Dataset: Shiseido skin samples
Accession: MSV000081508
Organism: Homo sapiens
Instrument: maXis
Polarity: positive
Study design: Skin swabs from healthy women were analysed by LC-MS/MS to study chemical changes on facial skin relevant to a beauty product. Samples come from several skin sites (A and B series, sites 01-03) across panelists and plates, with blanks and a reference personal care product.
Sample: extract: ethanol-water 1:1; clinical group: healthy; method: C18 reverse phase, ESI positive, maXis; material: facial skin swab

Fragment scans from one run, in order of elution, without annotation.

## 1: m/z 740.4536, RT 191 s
198.0830:81, 239.1489:66, 393.1989:80, 422.1096:79, 479.0546:86, 481.2993:100, 565.6341:75, 591.6888:80, 604.2252:66, 640.9868:69

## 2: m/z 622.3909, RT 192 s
103.0773:6, 117.0945:1, 133.0846:8, 147.0982:4, 177.1139:4, 191.1249:3, 447.9853:2, 605.3746:27, 606.3737:4, 622.3994:100

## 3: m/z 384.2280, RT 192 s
89.0592:62, 131.0689:7, 133.0855:100, 134.0867:9, 155.0988:8, 177.1109:62, 178.1136:8, 221.1371:16, 239.1451:10, 283.1732:19

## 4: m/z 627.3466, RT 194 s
287.8988:6, 295.0709:6, 333.1143:8, 352.8550:6, 374.8081:6, 394.2379:7, 485.5894:6, 507.1097:6, 580.1551:7, 627.3548:100

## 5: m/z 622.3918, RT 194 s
177.1133:35, 185.0515:32, 187.0016:38, 267.9431:29, 286.9354:30, 288.0133:29, 400.3471:43, 449.1393:50, 559.8377:33, 622.3839:100

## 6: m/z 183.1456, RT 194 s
91.0565:6, 100.0833:6, 141.9599:4, 156.1381:100, 157.1391:7, 167.0712:4, 177.9805:5, 183.1475:79

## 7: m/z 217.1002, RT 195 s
145.0150:3, 158.0937:5, 185.0840:5, 192.9996:3, 198.9521:3, 198.9880:3, 200.0141:5, 200.9883:4, 209.0614:6, 217.1025:100

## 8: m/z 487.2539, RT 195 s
133.0843:52, 177.1097:39, 393.2084:53, 444.1949:100, 476.2700:89, 476.7726:84, 481.2748:40, 484.2544:79, 484.7564:78, 485.2529:52

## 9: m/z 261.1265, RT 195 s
129.0479:6, 157.0803:17, 171.1181:6, 181.0753:7, 233.0723:8, 233.9095:10, 241.1066:8, 243.1051:5, 253.0742:5, 261.1303:100

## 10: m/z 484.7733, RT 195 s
89.0612:37, 177.1091:37, 233.0689:34, 290.8929:33, 392.8301:38, 432.2400:37, 437.2361:62, 444.0064:42, 476.2596:100, 482.2715:42

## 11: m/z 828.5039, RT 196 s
131.0757:4, 133.0854:6, 134.0901:6, 177.1111:7, 199.0580:4, 222.1310:4, 660.9825:3, 811.4858:15, 826.4139:3, 828.5139:100

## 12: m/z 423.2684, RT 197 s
89.0600:89, 133.0838:100, 133.1050:22, 177.1132:41, 188.1027:36, 189.0437:37, 196.0838:24, 221.1364:29, 310.0908:30, 417.2323:52

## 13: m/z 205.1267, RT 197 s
113.0452:19, 134.9363:11, 167.9222:11, 170.0217:15, 178.1166:11, 205.1305:100

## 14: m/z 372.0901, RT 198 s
233.0692:20, 282.0973:20, 284.1160:11, 310.0929:69, 311.0961:19, 328.1065:100, 329.1173:15, 330.1068:12, 354.0918:16, 372.0947:25

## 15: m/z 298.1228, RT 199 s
95.0854:85, 105.0662:26, 107.0530:25, 130.0477:32, 151.0364:100, 240.1027:26, 252.1200:77, 269.9177:27, 279.1277:37, 280.9992:27

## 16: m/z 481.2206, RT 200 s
189.0413:19, 218.0942:15, 251.0772:28, 277.0935:14, 447.2316:52, 447.7391:24, 448.2414:18, 450.2433:21, 458.2274:100, 458.7245:59

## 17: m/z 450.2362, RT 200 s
89.0595:35, 133.0855:69, 134.0869:8, 177.1110:36, 199.1254:6, 210.1180:7, 221.1335:16, 439.2568:9, 447.7390:12, 450.2425:100

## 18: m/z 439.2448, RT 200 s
89.0604:48, 133.0848:100, 177.1129:33, 199.1249:23, 210.1201:26, 221.1376:17, 243.1494:15, 283.1713:29, 287.1474:17, 437.2440:18

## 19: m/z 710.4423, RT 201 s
133.0856:98, 176.1083:69, 213.1272:58, 485.0620:80, 509.2097:66, 524.5153:63, 549.2202:65, 586.9224:66, 682.0577:60, 693.4278:100

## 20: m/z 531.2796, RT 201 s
251.0830:100, 290.8969:75, 395.1929:57, 445.9045:57, 447.5154:55, 481.2516:56, 488.2121:61, 498.4926:56, 520.2877:66, 528.2780:73

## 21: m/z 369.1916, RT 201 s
107.0761:28, 201.0122:26, 236.0439:31, 251.1231:56, 258.1414:27, 309.1588:30, 350.8964:28, 367.2086:51, 367.2679:30, 369.1945:100

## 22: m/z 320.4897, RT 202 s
189.0424:41, 207.0529:66, 233.0649:53, 240.1122:100, 251.0786:37, 262.1258:35, 264.1311:23, 277.0927:44, 293.1426:27, 303.1078:25

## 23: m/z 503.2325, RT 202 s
233.0692:12, 251.0791:18, 277.0991:11, 392.1886:10, 436.2141:11, 469.2467:32, 469.7495:24, 472.2467:15, 480.2358:100, 480.7362:36

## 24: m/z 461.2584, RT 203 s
89.0588:89, 133.0856:100, 144.0747:78, 178.1232:56, 283.1737:66, 316.8649:50, 353.2127:60, 434.7686:56, 444.9448:50, 455.1367:52

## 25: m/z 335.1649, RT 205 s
189.0394:10, 196.0833:9, 207.0555:10, 210.9530:12, 262.1380:9, 277.0961:18, 278.1027:12, 292.1429:10, 333.0587:100, 333.3737:9

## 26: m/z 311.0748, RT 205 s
108.0440:25, 155.0677:7, 156.0098:64, 156.0763:100, 157.0144:7, 157.0763:7, 173.0593:4, 218.0210:20, 236.0303:7, 245.1029:27

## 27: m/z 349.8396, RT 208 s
89.0593:97, 115.0414:74, 133.0835:100, 177.1081:95, 196.0907:90, 233.0663:84, 251.0810:67, 322.9043:57, 327.1954:56, 333.2047:71

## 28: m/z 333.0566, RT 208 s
123.1147:55, 192.9478:31, 199.0586:35, 221.0453:55, 255.1150:36, 276.8831:31, 287.0471:38, 312.9263:61, 325.3965:39, 331.2137:100

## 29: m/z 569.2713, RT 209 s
189.0433:16, 233.0679:30, 277.0945:24, 524.2686:21, 535.2867:100, 535.7896:43, 538.2924:21, 546.2780:100, 546.7812:76, 547.2830:28

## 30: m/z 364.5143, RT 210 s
89.0593:88, 133.0856:100, 177.1122:49, 178.1125:12, 199.1228:17, 221.1401:32, 222.1395:13, 265.1607:10, 283.1754:32, 321.1186:10

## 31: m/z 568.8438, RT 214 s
89.0592:32, 133.0849:100, 177.1108:46, 188.1014:11, 210.1134:11, 221.1384:19, 254.1422:12, 283.1723:17, 327.1983:17, 567.3339:29

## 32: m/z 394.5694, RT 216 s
87.0418:15, 89.0587:49, 133.0848:100, 134.0887:13, 155.0973:15, 175.0946:16, 177.1110:73, 221.1339:20, 308.9713:14, 327.2002:15

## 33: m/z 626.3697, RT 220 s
89.0596:30, 117.0875:10, 133.0852:100, 134.0892:11, 175.0947:11, 177.1115:45, 221.1375:23, 283.1731:14, 309.1906:10, 626.3672:11

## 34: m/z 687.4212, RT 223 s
89.0583:24, 133.0848:100, 177.1113:46, 178.1161:19, 221.1340:30, 265.1633:19, 276.1546:21, 678.9170:24, 681.4031:23, 681.8918:21

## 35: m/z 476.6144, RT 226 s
87.0416:10, 89.0585:67, 102.0670:13, 133.0858:100, 155.0966:21, 177.1120:77, 199.1215:10, 221.1360:22, 239.1463:12, 283.1727:23

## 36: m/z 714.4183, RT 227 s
89.0595:17, 133.0853:100, 175.1011:14, 177.1103:30, 199.1185:18, 221.1400:13, 287.1768:10, 397.2312:11, 485.2943:15, 529.3243:10

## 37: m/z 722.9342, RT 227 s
89.0598:30, 117.0903:31, 133.0859:100, 177.1098:81, 195.1114:20, 221.1360:41, 283.1745:33, 634.5800:24, 639.3491:21, 722.9409:20

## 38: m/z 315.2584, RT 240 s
212.1989:100, 213.2037:11, 315.2621:16

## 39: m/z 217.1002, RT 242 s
135.0774:10, 157.0809:10, 159.1360:2, 188.9732:15, 195.1256:8, 217.1021:100

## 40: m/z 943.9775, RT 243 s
141.0191:6, 349.1427:6, 517.2014:6, 800.7120:6, 818.8460:5, 845.2214:7, 919.4351:6, 921.8950:6, 942.2859:6, 943.9863:100

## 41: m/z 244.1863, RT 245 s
96.0776:4, 163.1452:6, 180.1703:4, 226.1514:5, 226.1800:100, 226.2174:7, 227.1853:16

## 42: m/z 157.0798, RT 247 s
128.1048:12, 129.9784:10, 142.9806:4, 157.0820:100

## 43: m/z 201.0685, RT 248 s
154.1217:21, 158.9660:12, 159.9678:20, 178.9875:15, 190.0910:25, 192.0854:5, 201.0711:100

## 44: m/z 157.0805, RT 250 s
117.0672:7, 133.9779:7, 134.1750:2, 140.0361:8, 157.0809:100

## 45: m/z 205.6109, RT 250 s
93.0781:19, 126.1229:17, 163.1102:26, 178.0717:26, 178.9960:19, 185.1023:21, 188.0197:18, 188.9768:34, 194.1081:100, 203.1166:36

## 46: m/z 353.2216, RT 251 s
145.0985:69, 214.0304:94, 214.9250:97, 242.1122:78, 244.9697:64, 262.8690:91, 287.0911:74, 304.8750:61, 308.9028:100, 351.2075:79

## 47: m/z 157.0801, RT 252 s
95.0863:16, 99.0447:11, 120.9804:14, 129.9795:14, 133.9780:10, 146.0625:10, 157.0824:100

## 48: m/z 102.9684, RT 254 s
84.9583:100, 93.0177:65, 97.0280:54, 100.0277:47

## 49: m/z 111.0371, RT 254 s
79.0176:81, 87.0059:100, 98.0099:21, 99.0110:95, 99.1313:23, 111.0356:78

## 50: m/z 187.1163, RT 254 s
151.1168:9, 187.1198:100

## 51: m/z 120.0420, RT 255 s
84.9592:100, 102.9748:11

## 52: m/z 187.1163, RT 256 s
163.1110:2, 168.9783:3, 170.9601:2, 187.1193:100

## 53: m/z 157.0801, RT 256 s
97.0632:9, 133.9811:15, 138.9567:9, 157.0827:100

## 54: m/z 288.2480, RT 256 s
220.9330:26, 222.2198:16, 233.2139:21, 249.1280:27, 250.2297:19, 251.2132:17, 252.2319:100, 253.2348:37, 270.2437:42, 288.2468:30

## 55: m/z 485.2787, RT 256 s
89.0588:50, 103.0746:36, 133.0845:43, 155.0980:15, 173.0929:13, 177.1071:20, 482.2887:16, 482.7978:15, 483.2681:17, 485.2804:100

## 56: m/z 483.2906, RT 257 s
89.0576:65, 103.0766:89, 133.0879:83, 143.1039:70, 147.1022:100, 148.1107:66, 161.1142:94, 333.3493:66, 334.1875:66, 447.2587:66

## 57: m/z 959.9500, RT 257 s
207.0659:82, 399.1298:100, 465.6516:52, 538.1031:45, 587.2420:52, 630.4669:71, 707.7173:51, 791.2189:45, 842.7565:51, 958.3189:49

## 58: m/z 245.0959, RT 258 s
123.0758:100, 140.9794:27, 146.9956:62, 205.1361:63, 209.0442:75, 222.9739:44, 229.0593:80

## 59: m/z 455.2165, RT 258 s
87.0465:74, 133.0869:72, 139.0522:82, 166.0960:69, 189.1088:76, 220.0491:67, 267.1204:85, 392.3465:100, 415.2494:79, 438.9536:74

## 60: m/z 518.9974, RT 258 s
89.0580:38, 103.0725:48, 133.0850:100, 147.0994:99, 247.9320:21, 309.1959:22, 498.4930:96, 507.4980:94, 508.0052:24, 516.5129:25

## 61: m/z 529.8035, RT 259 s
99.0770:50, 103.0756:66, 131.1105:44, 133.0873:100, 147.1030:61, 177.1097:72, 507.5005:53, 526.7917:36, 526.8251:38, 527.3363:61

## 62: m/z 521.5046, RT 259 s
103.0746:94, 133.0835:35, 177.1174:76, 291.1564:35, 498.4601:30, 498.9861:33, 507.4992:100, 508.0041:30, 518.9976:32, 519.3241:46

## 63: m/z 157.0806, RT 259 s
102.0870:7, 120.9819:13, 157.0817:100

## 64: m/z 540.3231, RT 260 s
101.0587:38, 103.0749:77, 117.0889:30, 133.0840:38, 147.1020:100, 162.1106:26, 167.0687:26, 210.1159:26, 239.1359:22, 425.7278:25

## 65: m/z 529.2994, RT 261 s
103.0774:32, 107.0695:33, 117.0911:43, 161.1167:36, 177.1092:36, 179.1268:39, 488.1161:33, 526.2885:44, 526.6276:39, 529.2968:100

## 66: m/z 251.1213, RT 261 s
158.9256:11, 172.9111:20, 181.1229:13, 191.1008:9, 198.9271:19, 210.0721:9, 214.9152:11, 234.9501:60, 235.0853:12, 251.1232:100

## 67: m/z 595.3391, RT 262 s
103.0755:74, 117.0911:58, 118.0908:39, 208.1160:43, 239.1087:41, 269.1571:39, 395.2755:41, 545.2863:42, 592.8651:100, 593.3665:83

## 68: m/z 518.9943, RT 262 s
101.0569:38, 147.0973:53, 177.1112:77, 325.2154:41, 360.8811:38, 386.3345:40, 404.4902:43, 422.1057:41, 507.5001:100, 516.5075:49

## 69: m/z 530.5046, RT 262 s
87.0520:100, 103.0745:77, 177.1112:82, 195.1064:82, 237.0896:78, 237.1401:82, 314.8386:85, 428.3464:92, 429.2715:82, 513.8206:74

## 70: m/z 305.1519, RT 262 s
137.0605:80, 158.9871:69, 194.1012:100, 202.1074:71, 213.8867:64, 231.9639:60, 232.9353:58, 268.9481:58, 289.2214:76, 303.1711:81

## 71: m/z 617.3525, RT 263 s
103.0747:23, 147.1012:6, 166.0895:7, 180.1128:6, 210.1208:6, 291.2281:6, 476.2246:6, 614.8865:39, 615.3774:13, 617.3614:100

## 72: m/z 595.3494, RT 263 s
103.0755:15, 124.0811:12, 133.0827:15, 147.0998:20, 177.1117:15, 244.1633:13, 545.3359:11, 592.8616:23, 593.3271:28, 595.3448:100

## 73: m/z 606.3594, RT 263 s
102.0686:21, 103.0741:92, 117.0884:38, 147.1004:100, 151.0774:22, 161.1147:23, 175.1307:26, 191.1291:33, 305.1725:23, 466.3274:24

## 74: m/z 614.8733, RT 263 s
103.0737:46, 133.0846:62, 147.1061:42, 162.1221:28, 177.1086:31, 393.1288:24, 440.2403:26, 612.4083:50, 612.8911:31, 614.8824:100

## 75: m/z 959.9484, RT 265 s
143.1123:36, 440.0180:40, 453.3398:100, 454.3437:64, 471.3902:47, 643.3284:73, 720.7582:39, 803.8814:41, 897.3623:43, 937.2774:37

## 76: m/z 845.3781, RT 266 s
375.0509:100, 453.3370:51, 454.3381:19, 471.3469:92, 493.3327:32, 511.3368:47, 666.3463:14, 666.8487:14, 669.3602:93, 670.3669:51

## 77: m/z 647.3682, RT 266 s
103.0755:27, 209.1382:12, 217.1649:19, 408.3195:12, 453.3319:100, 454.3387:64, 471.3468:14, 585.4305:16, 592.1522:14, 647.3751:86

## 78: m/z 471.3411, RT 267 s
89.0577:29, 103.0744:100, 133.0848:80, 147.1009:36, 272.8893:32, 366.8783:27, 440.6779:27, 451.4268:29, 455.1842:29, 471.3466:58

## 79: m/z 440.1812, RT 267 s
89.0595:68, 191.1233:74, 252.0016:63, 294.8298:77, 331.1562:57, 367.0143:100, 377.1939:59, 417.2647:66, 426.7191:55, 431.1846:76

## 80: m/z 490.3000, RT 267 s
89.0604:19, 103.0745:100, 117.0903:47, 131.0683:21, 133.0840:48, 147.1006:44, 177.1123:26, 205.1371:27, 254.0844:19, 487.3416:24

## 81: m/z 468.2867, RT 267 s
103.0732:100, 117.0915:80, 133.0820:44, 161.1069:41, 193.0648:35, 266.0708:39, 266.9498:39, 300.9017:35, 377.8610:38, 468.2926:49

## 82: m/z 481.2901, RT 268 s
103.0765:100, 117.0892:44, 127.0791:26, 133.0838:50, 147.1015:58, 177.1089:35, 187.1115:27, 299.8479:23, 333.0284:24, 375.1584:20

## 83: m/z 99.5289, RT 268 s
79.0153:17, 80.9912:11, 87.0030:16, 88.0230:100

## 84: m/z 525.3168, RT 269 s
103.0739:44, 117.0921:46, 129.0924:21, 133.0848:100, 147.1007:68, 161.1169:42, 205.1413:22, 221.1437:22, 250.1760:24, 283.1738:31

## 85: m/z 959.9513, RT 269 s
194.0744:23, 353.2199:26, 382.1999:25, 397.0683:26, 450.1167:26, 474.5474:29, 536.0340:24, 772.6023:28, 941.9138:31, 959.9594:100

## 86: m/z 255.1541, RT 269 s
141.0936:23, 152.1594:24, 195.0763:27, 195.1397:100, 196.1370:48, 209.1521:30, 232.9308:25, 233.0764:27, 235.9477:24, 239.1445:33

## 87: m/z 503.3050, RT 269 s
101.0569:36, 103.0781:52, 117.0913:95, 133.0830:100, 147.1012:98, 177.1129:53, 180.1017:33, 241.9896:34, 470.2736:33, 493.7906:37

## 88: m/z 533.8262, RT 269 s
89.0590:20, 103.0753:100, 117.0912:71, 118.0937:20, 133.0838:45, 147.0983:21, 161.1192:15, 177.1075:18, 290.1708:22, 533.8224:46

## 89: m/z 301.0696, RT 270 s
145.0473:70, 166.9349:79, 229.1067:70, 245.0444:85, 250.9301:89, 266.9468:84, 268.0211:100, 283.2052:92, 289.1318:96, 299.1412:77

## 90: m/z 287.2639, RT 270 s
199.0605:5, 226.2154:100, 226.2614:7, 227.2183:33, 228.2227:20, 231.9293:6, 256.1546:5, 268.9475:7, 270.2399:11, 271.1779:5

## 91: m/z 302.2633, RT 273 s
183.1731:6, 234.2198:7, 236.2371:9, 246.2236:8, 264.2339:15, 266.2459:100, 267.2522:14, 284.2556:21, 284.9467:5, 285.2620:7

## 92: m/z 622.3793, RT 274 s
103.0742:100, 131.1067:43, 133.0840:26, 148.1071:26, 161.1129:22, 221.1397:21, 261.1535:21, 513.8896:20, 536.3072:20, 619.9200:30

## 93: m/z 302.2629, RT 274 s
183.1698:8, 234.2200:10, 236.2395:12, 246.2239:6, 248.2321:7, 264.2287:4, 266.2469:100, 267.2451:17, 284.2537:13, 285.2520:7

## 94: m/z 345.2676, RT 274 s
191.0635:5, 226.2143:100, 226.2616:4, 227.2172:12, 287.1976:12, 345.2720:75

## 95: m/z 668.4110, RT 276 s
89.0568:22, 103.0730:52, 117.0936:34, 131.1076:23, 161.1259:26, 237.1155:25, 495.2198:26, 583.7141:25, 665.9201:71, 668.4040:100

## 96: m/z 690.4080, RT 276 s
103.0696:67, 161.1140:46, 177.1085:45, 355.2397:45, 446.2211:53, 465.2566:41, 497.8148:44, 659.4547:46, 687.9338:92, 690.4155:100

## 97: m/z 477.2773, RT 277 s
103.0748:23, 117.0919:18, 133.0840:9, 177.1121:10, 253.1523:16, 432.1745:8, 474.7840:13, 474.8033:12, 475.2908:18, 477.2817:100

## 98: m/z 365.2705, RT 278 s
126.0522:23, 127.0559:16, 233.1374:10, 240.2274:50, 241.2379:12, 262.2134:63, 273.1466:9, 307.2701:100, 308.2738:29, 363.2005:11

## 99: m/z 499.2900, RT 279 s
89.0623:53, 103.0744:100, 117.0893:76, 147.0986:66, 149.1069:41, 161.1174:49, 177.1121:76, 180.1031:58, 191.1298:38, 496.7862:95

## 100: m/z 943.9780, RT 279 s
175.0814:11, 241.2299:9, 245.0585:11, 342.1028:15, 405.2156:13, 547.1601:10, 620.8297:12, 793.6486:10, 876.4959:12, 943.9910:100

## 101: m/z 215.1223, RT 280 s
95.0840:8, 104.0465:9, 105.0541:100, 106.8871:4, 123.0637:12, 170.1211:6, 180.9920:6, 197.1538:7, 215.1231:9

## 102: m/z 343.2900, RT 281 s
240.2321:100, 241.2350:13

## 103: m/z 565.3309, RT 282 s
103.0767:14, 117.0909:11, 133.0847:5, 147.1016:11, 177.1100:11, 562.3281:15, 562.8603:11, 563.3448:8, 563.3785:6, 565.3338:100

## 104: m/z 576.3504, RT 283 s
103.0735:87, 117.0888:35, 133.0862:44, 147.1031:100, 161.1196:26, 177.1115:22, 202.1208:21, 235.1499:28, 239.1570:23, 483.4419:25

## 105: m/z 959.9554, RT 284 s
259.1321:23, 285.0682:21, 321.9291:21, 343.1178:27, 353.0255:21, 372.9402:22, 495.4331:24, 667.0240:21, 751.8326:23, 959.9636:100

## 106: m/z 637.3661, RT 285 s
117.0913:50, 133.0892:80, 147.0987:100, 177.1149:79, 309.7035:56, 363.2392:61, 365.9160:59, 398.2325:50, 571.6988:50, 578.2737:67

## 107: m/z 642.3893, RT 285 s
85.0656:53, 133.0836:100, 147.1000:50, 161.1145:82, 177.1105:69, 281.1823:44, 344.3686:44, 355.2283:41, 611.3778:41, 639.3873:86

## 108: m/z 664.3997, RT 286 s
103.0761:55, 117.0895:100, 143.1108:52, 147.1021:64, 161.1141:48, 177.1085:69, 289.1601:49, 290.1711:58, 461.4702:44, 486.2779:47

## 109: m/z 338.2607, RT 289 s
129.1250:55, 154.0675:62, 241.9008:55, 258.9036:43, 274.8930:48, 283.9596:100, 299.3738:51, 308.9077:53, 315.0238:55, 327.8837:76

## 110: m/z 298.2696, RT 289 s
126.0896:15, 197.1842:25, 198.1913:16, 232.9223:25, 250.2408:16, 276.0605:23, 280.2617:100, 280.3126:18, 281.2444:20, 282.1458:26

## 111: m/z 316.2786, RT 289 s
197.1887:6, 250.2513:13, 262.2519:5, 278.2489:8, 280.2621:100, 281.2645:16, 298.2728:24

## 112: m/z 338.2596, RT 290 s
179.9993:60, 205.1049:61, 267.9314:87, 289.1490:96, 289.9108:72, 291.8953:60, 315.1209:76, 321.1473:68, 336.1575:58, 336.2278:100

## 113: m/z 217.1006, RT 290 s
198.9558:6, 217.1026:100

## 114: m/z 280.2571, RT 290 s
133.1063:8, 143.0029:8, 190.9613:9, 202.1092:9, 232.0899:14, 239.9380:11, 251.0773:9, 260.2336:8, 278.2487:8, 280.2604:100

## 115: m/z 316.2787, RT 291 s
109.0982:4, 197.1904:8, 250.2527:17, 251.2549:4, 278.2472:6, 280.2617:100, 281.2643:28, 298.2755:20, 299.2776:8, 316.2834:25

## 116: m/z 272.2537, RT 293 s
122.1008:10, 183.1664:10, 194.8997:9, 218.0127:9, 224.2399:13, 228.9297:10, 230.9348:13, 254.2473:100, 255.2523:25, 272.2557:47

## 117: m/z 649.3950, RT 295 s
103.0742:100, 117.0901:72, 147.0993:25, 161.1148:37, 177.1120:32, 204.1291:18, 235.1591:34, 318.2062:20, 437.8467:21, 647.3527:30

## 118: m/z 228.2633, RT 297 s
98.1045:1, 179.0515:1, 213.2462:1, 215.2225:1, 228.2673:100
